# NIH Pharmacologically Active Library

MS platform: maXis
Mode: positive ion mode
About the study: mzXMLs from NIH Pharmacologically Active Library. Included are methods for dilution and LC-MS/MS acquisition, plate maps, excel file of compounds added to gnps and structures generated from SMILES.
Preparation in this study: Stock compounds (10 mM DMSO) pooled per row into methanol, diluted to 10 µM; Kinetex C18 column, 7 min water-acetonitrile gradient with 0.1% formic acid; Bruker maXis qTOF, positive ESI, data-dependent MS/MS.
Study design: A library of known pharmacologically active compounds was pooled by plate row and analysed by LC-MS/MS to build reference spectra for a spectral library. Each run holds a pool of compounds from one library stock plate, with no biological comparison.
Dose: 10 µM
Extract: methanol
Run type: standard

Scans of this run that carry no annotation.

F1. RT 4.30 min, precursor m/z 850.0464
107.979, 12 / 133.981, 11 / 175.991, 12 / 227.935, 12 / 295.069, 13 / 319.933, 13 / 412.936, 12 / 416.682, 12 / 431.950, 13 / 460.996, 18 / 462.014, 13 / 592.364, 18 / 642.955, 11 / 655.958, 17 / 675.974, 14 / 676.962, 12 / 693.956, 11 / 755.768, 11 / 806.707, 12 / 806.939, 12 / 808.000, 100 / 809.005, 25

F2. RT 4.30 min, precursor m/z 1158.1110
132.103, 21 / 132.985, 22 / 171.972, 22 / 235.906, 19 / 236.160, 22 / 237.108, 100 / 238.113, 23 / 289.157, 20 / 433.021, 27 / 465.803, 20 / 513.941, 24 / 523.833, 23 / 554.086, 21 / 564.483, 20 / 590.935, 20 / 614.249, 21 / 648.949, 22 / 711.259, 19 / 736.950, 28 / 785.900, 19 / 896.540, 21 / 944.007, 30

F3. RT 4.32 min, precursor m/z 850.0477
151.948, 14 / 155.001, 13 / 223.099, 14 / 243.151, 13 / 249.171, 14 / 281.208, 15 / 318.857, 13 / 328.957, 14 / 337.941, 13 / 339.949, 15 / 368.980, 13 / 436.852, 13 / 489.847, 16 / 583.984, 14 / 602.457, 14 / 675.973, 17 / 679.773, 14 / 695.991, 13 / 806.831, 16 / 808.006, 100 / 808.290, 13 / 809.001, 52

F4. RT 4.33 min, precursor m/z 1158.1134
107.964, 11 / 128.958, 13 / 135.024, 13 / 140.901, 11 / 237.108, 100 / 238.100, 18 / 239.118, 13 / 239.990, 11 / 241.110, 12 / 254.078, 11 / 476.999, 11 / 577.447, 10 / 609.847, 11 / 669.444, 9 / 732.073, 10 / 780.518, 14 / 850.433, 10 / 941.676, 11 / 972.803, 10 / 986.345, 10 / 1029.793, 10 / 1053.858, 12

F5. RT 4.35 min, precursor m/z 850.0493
133.086, 10 / 175.986, 10 / 299.935, 11 / 320.928, 11 / 348.973, 9 / 358.658, 9 / 431.948, 18 / 471.940, 10 / 495.993, 18 / 513.246, 11 / 515.973, 13 / 543.937, 18 / 548.986, 9 / 553.996, 10 / 563.962, 14 / 583.964, 14 / 646.391, 9 / 653.850, 11 / 675.996, 21 / 678.906, 12 / 807.997, 100 / 808.995, 42

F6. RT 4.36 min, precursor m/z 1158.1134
161.827, 9 / 205.973, 11 / 216.194, 8 / 221.139, 9 / 226.972, 9 / 235.134, 8 / 236.157, 10 / 237.111, 100 / 238.114, 18 / 239.089, 23 / 239.118, 10 / 239.149, 10 / 240.085, 9 / 467.269, 9 / 609.237, 9 / 617.800, 10 / 624.062, 9 / 625.915, 11 / 640.857, 9 / 903.041, 8 / 925.124, 9 / 929.452, 9

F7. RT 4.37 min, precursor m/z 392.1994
107.054, 26 / 117.061, 22 / 120.041, 20 / 124.940, 25 / 149.023, 70 / 154.068, 20 / 163.113, 19 / 178.122, 30 / 203.139, 19 / 203.161, 21 / 207.123, 22 / 217.088, 34 / 219.172, 34 / 220.069, 49 / 234.184, 100 / 276.136, 75 / 280.075, 21 / 304.185, 21 / 311.209, 24 / 343.120, 19 / 364.204, 32 / 392.199, 55

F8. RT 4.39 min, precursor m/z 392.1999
161.026, 18 / 162.024, 20 / 163.144, 18 / 178.121, 28 / 181.030, 21 / 183.098, 21 / 192.048, 20 / 201.044, 19 / 220.070, 65 / 234.185, 100 / 235.195, 31 / 238.091, 18 / 245.151, 18 / 250.153, 21 / 251.123, 18 / 262.842, 19 / 276.136, 44 / 305.123, 18 / 319.187, 19 / 364.207, 27 / 381.110, 20 / 392.200, 49

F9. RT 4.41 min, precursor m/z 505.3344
149.070, 9 / 159.064, 9 / 163.085, 6 / 195.994, 9 / 197.960, 10 / 198.928, 6 / 241.076, 6 / 264.082, 6 / 282.130, 7 / 297.062, 8 / 299.210, 6 / 300.886, 7 / 313.213, 6 / 325.893, 7 / 383.254, 8 / 393.222, 6 / 416.284, 8 / 423.265, 8 / 427.797, 7 / 478.435, 6 / 501.225, 7 / 505.335, 100

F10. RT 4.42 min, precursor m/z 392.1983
128.103, 27 / 134.094, 19 / 149.022, 100 / 150.031, 23 / 155.118, 27 / 177.036, 20 / 178.982, 16 / 179.033, 17 / 202.112, 24 / 220.072, 23 / 232.966, 25 / 264.160, 13 / 271.098, 13 / 276.953, 22 / 287.164, 20 / 293.182, 18 / 296.202, 15 / 301.912, 30 / 309.143, 20 / 325.193, 9 / 329.203, 26 / 331.218, 16

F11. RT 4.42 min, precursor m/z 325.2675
95.092, 100 / 116.995, 33 / 161.040, 45 / 170.030, 71 / 171.057, 67 / 184.115, 86 / 188.920, 50 / 208.776, 18 / 222.010, 45 / 228.098, 47 / 233.206, 52 / 238.165, 59 / 265.183, 50 / 271.183, 35 / 279.110, 64 / 308.092, 20 / 308.243, 70 / 311.890, 20

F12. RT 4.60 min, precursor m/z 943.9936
129.101, 19 / 135.003, 17 / 146.055, 19 / 161.094, 16 / 307.120, 26 / 329.088, 100 / 329.745, 19 / 331.090, 20 / 340.199, 17 / 350.943, 16 / 351.068, 21 / 397.199, 17 / 411.845, 16 / 444.204, 17 / 532.093, 21 / 539.061, 19 / 549.080, 17 / 563.169, 17 / 618.880, 17 / 663.833, 20 / 664.172, 18 / 702.164, 22
